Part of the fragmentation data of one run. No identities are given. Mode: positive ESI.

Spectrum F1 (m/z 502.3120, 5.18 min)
458.238 [195] 457.233 [621] 439.221 [130] 362.277 [249] 361.271 [1000] 337.272 [381] 331.281 [119] 330.277 [300] 287.239 [126] 203.178 [161] 195.004 [211] 185.128 [117] 131.086 [108] 105.069 [145]

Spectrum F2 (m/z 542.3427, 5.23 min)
484.253 [266] 483.248 [1000] 337.274 [157] 184.074 [137] 146.981 [199] 104.106 [301]

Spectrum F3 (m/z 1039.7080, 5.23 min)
522.345 [44] 521.343 [266] 520.340 [1000] 502.330 [53] 184.073 [204] 104.106 [81]

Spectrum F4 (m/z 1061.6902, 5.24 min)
544.335 [116] 543.323 [276] 542.321 [1000] 520.340 [119] 484.250 [99] 483.248 [414] 184.072 [56] 104.106 [303]

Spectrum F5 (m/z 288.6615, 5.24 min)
274.013 [264] 256.003 [1000] 252.957 [146] 240.957 [143] 237.994 [300] 232.948 [230] 231.927 [186] 214.942 [874] 206.931 [219] 196.930 [145] 184.072 [856] 181.023 [224] 124.999 [314] 102.090 [177]

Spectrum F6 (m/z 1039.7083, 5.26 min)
522.346 [44] 521.344 [260] 520.340 [1000] 502.330 [55] 184.073 [244] 104.106 [105]

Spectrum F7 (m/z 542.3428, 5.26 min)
484.252 [67] 483.248 [277] 184.073 [1000] 146.981 [53] 124.999 [52] 104.106 [211]

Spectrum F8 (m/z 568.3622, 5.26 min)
508.253 [57] 507.248 [157] 185.077 [62] 184.073 [1000] 146.981 [43] 124.999 [55] 104.106 [159]

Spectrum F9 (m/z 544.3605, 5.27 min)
185.076 [57] 184.073 [1000] 124.999 [58] 104.106 [174]

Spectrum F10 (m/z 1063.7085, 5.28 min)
546.347 [43] 545.343 [289] 544.340 [955] 543.327 [48] 542.321 [145] 522.345 [45] 521.343 [242] 520.340 [1000] 502.329 [64] 483.248 [94] 184.073 [502] 104.106 [299]

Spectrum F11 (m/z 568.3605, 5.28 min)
508.252 [165] 507.249 [435] 185.076 [68] 184.073 [1000] 146.981 [125] 124.999 [55] 104.106 [315]

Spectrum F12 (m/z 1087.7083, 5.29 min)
568.336 [50] 567.325 [56] 566.320 [190] 546.346 [53] 545.342 [282] 544.338 [1000] 543.323 [60] 542.319 [152] 526.327 [67] 520.341 [65] 507.248 [136] 483.246 [97] 184.073 [373] 104.106 [291]

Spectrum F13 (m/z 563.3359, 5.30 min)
526.331 [58] 508.254 [108] 507.247 [1000] 497.196 [46] 463.223 [64] 361.262 [95] 361.207 [51] 343.194 [74] 210.970 [54] 184.073 [181] 146.981 [182] 105.109 [56] 104.107 [452]

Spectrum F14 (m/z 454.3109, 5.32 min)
314.278 [215] 313.274 [1000] 282.280 [87] 257.246 [112] 239.235 [44] 155.011 [291] 135.082 [62] 98.982 [104]

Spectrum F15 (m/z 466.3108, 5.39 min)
326.275 [120] 325.274 [1000] 325.214 [49] 294.280 [138] 275.151 [118] 191.107 [71] 184.071 [70] 155.010 [64] 151.073 [99] 135.110 [41] 125.001 [48] 109.100 [72]

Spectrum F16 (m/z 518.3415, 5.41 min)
502.330 [42] 460.253 [121] 459.247 [444] 314.277 [173] 313.274 [903] 257.248 [65] 240.100 [51] 239.237 [59] 184.073 [1000] 146.981 [822] 124.999 [53] 104.106 [137] 86.096 [41]

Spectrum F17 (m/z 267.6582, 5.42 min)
240.091 [117] 216.979 [472] 198.966 [235] 190.963 [763] 184.073 [1000] 181.024 [157] 180.959 [162] 172.954 [211] 162.947 [143] 154.941 [100] 149.011 [95] 136.934 [167] 124.999 [638] 104.106 [324]

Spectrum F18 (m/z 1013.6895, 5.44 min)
520.336 [98] 519.326 [272] 518.321 [1000] 496.341 [74] 460.250 [75] 459.248 [411] 313.274 [52] 184.074 [196] 146.981 [101]

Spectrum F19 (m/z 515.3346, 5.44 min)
459.248 [370] 314.276 [70] 313.274 [1000] 257.245 [107] 240.099 [144] 216.978 [61] 184.074 [116] 146.981 [703] 104.107 [94] 95.084 [44] 86.096 [55]

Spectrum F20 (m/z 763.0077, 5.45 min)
658.277 [240] 614.260 [102] 519.325 [115] 518.329 [581] 478.336 [98] 478.265 [100] 459.248 [513] 459.191 [103] 313.278 [695] 240.099 [385] 184.074 [1000] 146.985 [231] 104.106 [512] 86.095 [146]

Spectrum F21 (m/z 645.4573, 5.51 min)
466.375 [92] 465.371 [380] 465.326 [50] 204.056 [100] 203.052 [1000] 159.000 [70]

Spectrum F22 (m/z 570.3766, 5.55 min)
552.344 [41] 185.077 [60] 184.073 [1000] 124.998 [48] 104.106 [215]

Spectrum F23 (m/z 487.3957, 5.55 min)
485.326 [386] 394.182 [202] 314.272 [192] 313.276 [1000] 181.145 [163] 165.090 [165] 149.095 [347]

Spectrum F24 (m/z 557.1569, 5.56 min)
540.011 [366] 468.230 [202] 467.206 [683] 450.203 [367] 449.195 [1000] 437.196 [237] 246.991 [279] 228.977 [844] 215.998 [298] 213.961 [211] 210.967 [240] 190.963 [532] 172.946 [239] 136.928 [215]

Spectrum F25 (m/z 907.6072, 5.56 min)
455.294 [190] 454.294 [771] 437.288 [56] 436.283 [261] 393.242 [107] 314.277 [235] 313.274 [1000] 282.279 [70] 216.062 [69]

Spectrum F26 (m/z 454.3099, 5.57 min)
314.277 [181] 313.274 [1000] 282.279 [204] 155.010 [43]

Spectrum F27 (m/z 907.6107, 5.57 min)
455.296 [161] 454.292 [629] 437.284 [50] 436.282 [231] 393.239 [95] 314.278 [241] 313.274 [1000] 282.279 [60] 216.062 [74]

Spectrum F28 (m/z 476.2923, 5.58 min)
449.201 [81] 434.238 [209] 433.234 [1000] 415.222 [227] 353.264 [98] 314.275 [181] 313.273 [690] 308.940 [76] 228.981 [68] 195.003 [299] 190.962 [70] 176.991 [58] 165.092 [172] 120.964 [117]

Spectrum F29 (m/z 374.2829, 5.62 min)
301.183 [57] 203.104 [54] 163.075 [172] 149.061 [105] 145.066 [57] 137.060 [59] 131.051 [41] 124.048 [88] 123.043 [1000]

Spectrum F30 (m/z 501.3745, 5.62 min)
499.334 [48] 498.346 [81] 480.334 [46] 363.290 [149] 186.076 [384] 185.076 [419] 184.073 [1000] 124.999 [88] 105.108 [56] 104.106 [234]

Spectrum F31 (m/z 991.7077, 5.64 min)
497.344 [248] 496.341 [1000] 478.331 [50] 184.075 [170] 104.108 [77]

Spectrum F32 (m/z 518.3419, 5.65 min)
460.252 [220] 459.247 [1000] 314.277 [54] 313.273 [232] 146.981 [187] 104.106 [281]

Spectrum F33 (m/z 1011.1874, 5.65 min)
519.325 [192] 518.321 [1000] 515.314 [45] 510.357 [52] 460.252 [58] 459.248 [395] 104.106 [369]

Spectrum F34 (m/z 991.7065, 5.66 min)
497.342 [277] 496.339 [1000] 478.329 [66] 184.073 [253] 104.106 [112]

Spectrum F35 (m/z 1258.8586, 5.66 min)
1014.651 [117] 1013.650 [275] 1011.649 [184] 1011.147 [307] 1010.644 [281] 763.478 [113] 762.981 [155] 519.329 [174] 518.322 [1000] 515.313 [124] 510.354 [205] 496.340 [140] 459.248 [204] 104.106 [962]

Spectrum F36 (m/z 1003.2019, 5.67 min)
992.678 [60] 991.669 [101] 519.326 [208] 518.322 [740] 498.344 [56] 497.343 [263] 496.340 [1000] 478.328 [77] 460.251 [92] 459.249 [307] 184.073 [312] 104.106 [344]

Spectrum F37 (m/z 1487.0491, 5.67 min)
993.672 [59] 992.672 [162] 991.668 [350] 518.320 [42] 497.344 [250] 496.339 [1000] 184.072 [96] 104.106 [63]

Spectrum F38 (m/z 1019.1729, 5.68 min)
673.240 [50] 550.258 [50] 520.327 [127] 519.324 [199] 518.320 [194] 497.343 [252] 496.339 [1000] 478.331 [115] 461.258 [54] 460.250 [88] 459.247 [122] 184.074 [426] 105.110 [61] 104.107 [463]

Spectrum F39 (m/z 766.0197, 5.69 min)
762.997 [42] 519.326 [165] 518.319 [570] 497.342 [44] 496.340 [152] 478.328 [121] 460.254 [160] 459.251 [776] 313.273 [112] 240.100 [50] 184.074 [224] 146.982 [94] 105.109 [54] 104.106 [1000]

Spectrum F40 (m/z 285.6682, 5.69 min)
228.980 [221] 216.978 [653] 210.970 [124] 198.969 [218] 190.963 [405] 184.072 [1000] 172.953 [273] 163.016 [124] 136.932 [140] 131.000 [191] 124.999 [289] 112.989 [243] 104.107 [406] 86.096 [305]

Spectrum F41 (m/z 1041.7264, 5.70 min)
568.333 [56] 547.359 [272] 546.355 [801] 528.343 [50] 519.325 [42] 518.320 [249] 497.341 [238] 496.340 [1000] 478.328 [68] 459.245 [92] 184.073 [506] 104.106 [308]

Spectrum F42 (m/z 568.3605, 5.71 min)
511.270 [59] 510.270 [269] 509.263 [1000] 385.273 [48] 363.289 [91] 184.072 [378] 146.981 [213] 104.106 [303] 86.096 [73]

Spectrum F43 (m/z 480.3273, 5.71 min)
357.235 [47] 340.297 [181] 339.291 [1000] 308.295 [73] 265.249 [65] 247.238 [55] 205.127 [68] 165.090 [477] 163.148 [52] 149.133 [62] 149.093 [99] 123.117 [63] 121.101 [72] 109.104 [80]

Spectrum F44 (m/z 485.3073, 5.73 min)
314.283 [127] 313.275 [1000] 173.023 [68] 155.009 [151] 109.101 [44] 98.984 [66]

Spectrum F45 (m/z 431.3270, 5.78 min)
298.275 [107] 280.262 [487] 251.239 [156] 233.225 [243] 189.127 [96] 163.074 [299] 149.096 [231] 146.061 [105] 145.060 [1000] 137.130 [106] 116.034 [330] 109.103 [85] 106.049 [464] 97.102 [115]

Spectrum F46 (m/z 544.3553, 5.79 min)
485.261 [129] 340.292 [79] 339.289 [229] 184.074 [1000] 146.980 [314] 104.106 [109]

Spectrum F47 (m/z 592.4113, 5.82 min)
339.225 [52] 320.136 [86] 286.150 [46] 261.087 [46] 240.096 [47] 218.124 [68] 217.129 [1000] 200.103 [72] 199.117 [184] 184.075 [54] 182.095 [92] 158.083 [78] 157.096 [103] 139.087 [50]

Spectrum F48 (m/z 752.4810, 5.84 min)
428.363 [102] 427.359 [135] 371.297 [55] 310.083 [45] 309.096 [235] 308.091 [1000] 235.056 [41] 234.062 [79] 233.061 [372] 179.049 [630] 166.094 [97] 165.090 [340] 164.018 [54] 162.026 [86]

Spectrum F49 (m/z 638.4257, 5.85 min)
635.400 [112] 622.017 [57] 602.012 [99] 279.083 [53] 229.151 [73] 223.170 [61] 153.074 [106] 152.070 [894] 141.055 [71] 135.061 [82] 134.061 [1000] 104.109 [63]

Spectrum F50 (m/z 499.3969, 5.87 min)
497.341 [45] 496.340 [65] 469.368 [67] 459.246 [183] 339.284 [55] 337.271 [91] 313.281 [42] 185.076 [83] 184.073 [1000] 124.997 [50] 104.105 [139]

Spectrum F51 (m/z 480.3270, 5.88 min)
340.292 [204] 339.290 [1000] 308.296 [250] 265.254 [53] 216.063 [47] 166.095 [44] 165.090 [279] 155.011 [60] 107.086 [40] 98.982 [48] 95.085 [44]

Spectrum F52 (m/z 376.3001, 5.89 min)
303.195 [121] 281.225 [47] 191.179 [51] 164.075 [67] 163.074 [179] 149.060 [267] 133.067 [95] 131.046 [67] 123.043 [1000] 107.046 [55]

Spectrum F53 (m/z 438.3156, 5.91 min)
284.294 [186] 267.285 [212] 266.283 [1000] 155.014 [95] 135.117 [56] 84.081 [40]

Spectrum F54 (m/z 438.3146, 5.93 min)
364.262 [52] 284.295 [231] 267.287 [181] 266.284 [1000]

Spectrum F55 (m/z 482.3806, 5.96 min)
340.290 [68] 339.288 [191] 189.127 [46] 185.076 [72] 184.072 [1000] 165.092 [196] 124.998 [217] 109.101 [42] 104.105 [599]

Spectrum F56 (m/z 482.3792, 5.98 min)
185.075 [49] 184.072 [1000] 165.089 [50] 124.999 [169] 105.109 [41] 104.106 [825] 86.094 [63]

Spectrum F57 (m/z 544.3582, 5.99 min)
486.266 [288] 485.263 [1000] 340.293 [49] 339.288 [168] 184.073 [299] 146.981 [222] 104.106 [335]

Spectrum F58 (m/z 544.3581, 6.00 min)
487.269 [50] 486.267 [266] 485.263 [1000] 340.292 [50] 339.290 [184] 184.073 [128] 146.981 [203] 104.106 [351]

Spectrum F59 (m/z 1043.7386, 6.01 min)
524.361 [42] 523.357 [274] 522.354 [1000] 504.342 [58] 184.073 [233] 104.106 [119]

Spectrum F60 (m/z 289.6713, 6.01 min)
274.011 [288] 272.993 [281] 270.966 [172] 256.004 [1000] 252.955 [234] 240.099 [332] 237.995 [201] 232.954 [213] 231.925 [223] 214.939 [685] 188.924 [271] 184.073 [606] 181.026 [211] 104.105 [324]

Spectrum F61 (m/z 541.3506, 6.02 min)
504.344 [128] 486.269 [69] 485.265 [1000] 475.211 [77] 339.289 [299] 339.223 [42] 216.979 [74] 184.073 [122] 146.980 [175] 104.106 [532]

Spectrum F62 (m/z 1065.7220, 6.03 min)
545.339 [278] 544.336 [1000] 522.352 [55] 486.267 [113] 485.263 [449] 104.106 [302]

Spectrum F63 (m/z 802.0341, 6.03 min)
545.358 [68] 544.338 [277] 541.820 [85] 522.354 [155] 504.340 [101] 486.268 [110] 485.263 [367] 443.254 [114] 339.294 [76] 240.098 [76] 184.072 [187] 105.107 [84] 104.106 [1000] 86.095 [60]

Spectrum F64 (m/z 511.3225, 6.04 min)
340.293 [101] 339.288 [573] 185.076 [71] 184.073 [1000] 155.008 [83] 104.104 [47] 98.983 [59]

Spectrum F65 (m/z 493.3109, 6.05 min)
401.240 [50] 339.292 [252] 219.080 [91] 202.052 [116] 195.006 [58] 191.106 [58] 184.072 [1000] 165.090 [71] 156.043 [86] 155.009 [110] 125.100 [43] 125.001 [108] 116.068 [59] 104.105 [309]

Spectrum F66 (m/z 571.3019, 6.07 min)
487.193 [338] 486.189 [1000] 458.200 [333] 401.102 [251] 373.106 [456] 345.112 [239] 338.138 [402] 336.158 [479] 310.142 [411] 251.075 [252] 225.055 [194] 201.056 [280] 192.101 [478] 112.075 [363]

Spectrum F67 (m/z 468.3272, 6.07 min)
328.292 [279] 327.291 [1000] 300.360 [44] 296.294 [118] 216.058 [46] 190.129 [52] 189.127 [147] 175.113 [45] 173.025 [54] 155.013 [175] 149.096 [62] 98.983 [108] 97.100 [45]

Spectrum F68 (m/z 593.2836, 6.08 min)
466.233 [53] 308.126 [169] 302.157 [198] 301.154 [1000] 181.104 [44] 180.101 [398]

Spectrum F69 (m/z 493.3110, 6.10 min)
491.272 [76] 478.332 [74] 339.294 [116] 251.031 [129] 202.052 [251] 195.002 [219] 184.073 [1000] 176.992 [211] 165.089 [114] 156.049 [152] 155.013 [163] 125.000 [93] 121.098 [72] 104.106 [283]

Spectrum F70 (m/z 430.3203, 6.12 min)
412.291 [583] 411.288 [1000] 393.273 [441] 315.233 [276] 297.222 [225] 285.185 [292] 267.175 [543] 249.164 [202] 229.156 [274] 185.133 [266] 165.130 [194] 147.115 [281] 121.066 [206] 109.063 [232]

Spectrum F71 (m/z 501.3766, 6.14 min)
499.377 [1000] 483.352 [199] 335.260 [145] 331.926 [145] 257.016 [182] 255.048 [156] 250.162 [175] 237.925 [143] 227.200 [143] 197.133 [150] 165.086 [184] 104.107 [234]

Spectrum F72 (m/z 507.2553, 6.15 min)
492.340 [51] 451.200 [44] 327.288 [54] 258.113 [45] 184.072 [1000] 132.102 [66] 104.106 [376]

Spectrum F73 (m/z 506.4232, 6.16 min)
503.358 [49] 184.073 [351] 132.102 [293] 105.110 [60] 104.106 [1000] 86.095 [50]

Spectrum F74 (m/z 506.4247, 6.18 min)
184.072 [93] 132.101 [285] 104.106 [1000]

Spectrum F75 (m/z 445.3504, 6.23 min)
205.118 [63] 191.106 [346] 189.093 [51] 177.095 [47] 165.089 [71] 152.076 [48] 151.074 [1000] 149.096 [110] 90.952 [46]

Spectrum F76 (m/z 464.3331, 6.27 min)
390.280 [80] 311.314 [59] 310.310 [292] 293.304 [335] 292.299 [1000] 155.011 [75]

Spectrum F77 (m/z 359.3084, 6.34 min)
195.139 [207] 189.164 [264] 177.125 [230] 175.147 [238] 163.147 [368] 161.132 [194] 149.131 [668] 135.117 [1000] 133.099 [309] 121.100 [528] 119.085 [299] 109.100 [399] 107.083 [585] 95.085 [456]

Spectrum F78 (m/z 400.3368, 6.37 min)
359.293 [440] 323.275 [578] 195.138 [521] 189.163 [347] 187.147 [307] 175.150 [438] 163.150 [632] 149.131 [828] 147.116 [370] 135.116 [1000] 133.099 [424] 121.101 [493] 109.101 [474] 107.085 [711]

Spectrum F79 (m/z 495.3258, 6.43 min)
433.269 [64] 331.086 [47] 313.264 [48] 229.048 [92] 185.076 [106] 184.073 [782] 173.019 [139] 166.095 [49] 156.016 [49] 155.011 [1000] 135.116 [47] 104.105 [155] 98.983 [571] 95.087 [106]

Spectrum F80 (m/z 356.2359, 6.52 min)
208.166 [62] 187.072 [117] 185.096 [88] 185.058 [166] 161.057 [114] 157.064 [60] 143.047 [104] 136.046 [139] 135.074 [63] 135.044 [1000] 135.011 [59] 132.052 [67] 131.047 [220] 103.052 [186]

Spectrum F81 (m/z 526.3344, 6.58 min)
354.301 [122] 342.312 [193] 341.306 [1000] 285.280 [48] 279.146 [51] 275.149 [59] 267.270 [57] 184.073 [107] 173.020 [141] 155.007 [131] 98.985 [46]

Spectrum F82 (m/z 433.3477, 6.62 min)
415.322 [55] 274.226 [211] 273.221 [1000] 256.214 [145] 255.211 [469] 173.133 [48] 162.136 [89] 161.133 [571] 159.117 [62] 147.116 [61]

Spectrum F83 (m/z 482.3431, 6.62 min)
441.335 [93] 342.310 [204] 341.303 [1000] 321.280 [68] 310.309 [70] 285.277 [222] 283.261 [92] 175.152 [67] 155.008 [258] 123.117 [87] 110.069 [59] 109.099 [110] 98.985 [112] 93.068 [69]

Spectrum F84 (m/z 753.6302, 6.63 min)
360.298 [273] 359.294 [1000] 341.284 [167] 323.273 [128] 263.201 [82] 249.184 [82] 223.170 [51] 209.154 [83] 195.137 [118] 181.123 [52] 177.164 [77] 163.147 [86] 149.132 [96] 135.117 [59]

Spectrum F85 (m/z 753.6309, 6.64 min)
360.298 [277] 359.294 [1000] 341.284 [177] 323.273 [126] 263.201 [82] 249.185 [105] 223.169 [53] 209.153 [84] 195.138 [144] 181.122 [48] 177.163 [79] 163.148 [103] 149.132 [132] 135.116 [81]

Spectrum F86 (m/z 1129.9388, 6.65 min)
360.298 [253] 359.294 [1000] 341.283 [143] 323.274 [48]

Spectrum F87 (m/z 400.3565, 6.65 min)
359.293 [660] 323.273 [707] 195.137 [414] 189.164 [424] 187.148 [333] 163.149 [593] 161.132 [428] 149.132 [950] 147.116 [514] 135.117 [1000] 121.100 [725] 109.100 [659] 107.085 [413] 95.084 [356]

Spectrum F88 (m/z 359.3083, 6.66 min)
203.179 [202] 195.139 [300] 189.164 [267] 163.148 [355] 161.132 [255] 149.132 [881] 147.116 [324] 135.116 [1000] 133.100 [293] 121.100 [669] 119.085 [194] 109.100 [539] 107.084 [702] 95.084 [368]

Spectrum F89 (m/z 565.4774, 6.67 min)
360.297 [208] 359.295 [1000] 341.286 [173] 323.274 [184] 263.202 [138] 249.185 [177] 209.153 [121] 195.137 [201] 177.164 [179] 163.148 [188] 149.131 [216] 135.117 [194] 121.101 [124] 109.100 [136]

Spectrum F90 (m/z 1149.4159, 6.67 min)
1113.810 [48] 791.553 [50] 774.543 [76] 773.539 [134] 757.542 [54] 756.528 [150] 755.529 [230] 400.289 [161] 399.287 [1000] 360.299 [216] 359.295 [782] 357.277 [81] 341.286 [77] 163.148 [43]

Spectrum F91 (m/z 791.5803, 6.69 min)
474.282 [57] 453.278 [69] 452.276 [266] 451.272 [1000] 434.267 [93] 433.263 [303] 416.257 [60] 415.252 [157] 399.290 [56] 397.242 [49] 359.290 [92]

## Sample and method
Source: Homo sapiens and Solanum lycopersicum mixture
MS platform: maXis
Sample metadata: material: mixture of human serum (NIST SRM 1950), human fecal extracts and tomato seedling extract; serum percent: 75; extract: 70/30 methanol/water, SPE Oasis HLB
Title: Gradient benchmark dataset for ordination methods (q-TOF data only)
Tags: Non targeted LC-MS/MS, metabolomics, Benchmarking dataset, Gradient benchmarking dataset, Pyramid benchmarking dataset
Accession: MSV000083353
